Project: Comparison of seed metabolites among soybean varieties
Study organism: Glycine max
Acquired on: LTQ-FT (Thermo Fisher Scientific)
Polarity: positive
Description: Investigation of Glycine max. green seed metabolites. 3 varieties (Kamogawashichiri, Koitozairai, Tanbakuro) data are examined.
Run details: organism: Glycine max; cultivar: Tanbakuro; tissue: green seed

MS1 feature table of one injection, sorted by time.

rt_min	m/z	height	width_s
48.88	1119.603	9.7e2	40
48.88	698.416	8.1e2	26
48.88	391.278	7.8e2	29
48.92	607.291	2.2e3	37
48.92	608.295	1.7e3	32
48.92	686.453	1.0e3	29
48.97	378.015	2.6e3	45
48.97	748.513	1.7e3	56
48.97	735.500	1.1e3	16
48.97	1147.761	1.0e3	24
48.97	416.748	9.9e2	19
48.97	741.453	8.8e2	35
48.97	1140.615	8.4e2	71
49.01	1102.792	2.2e3	314
49.01	308.001	1.1e3	40
49.01	1132.568	1.1e3	27
49.01	835.536	1.0e3	19
49.01	686.517	9.6e2	19
49.05	727.491	4.9e3	96
49.05	1119.692	2.8e3	35
49.05	786.565	1.4e3	21
49.05	1132.611	1.2e3	19
49.10	236.184	2.4e3	16
49.10	609.269	1.2e3	16
49.10	781.476	1.0e3	21
49.10	188.018	1.0e3	43
49.10	551.340	9.0e2	80
49.10	348.733	8.9e2	55
49.14	697.463	1.2e3	55
49.14	860.489	1.2e3	103
49.14	716.543	8.6e2	32
49.14	711.516	7.8e2	19
49.19	376.019	2.3e3	29
49.19	672.468	1.6e3	35
49.19	810.438	9.9e2	32
49.19	860.587	9.3e2	48
49.19	859.462	9.1e2	38
49.19	304.640	9.1e2	88
49.19	1140.748	8.9e2	24
49.19	859.438	7.8e2	16
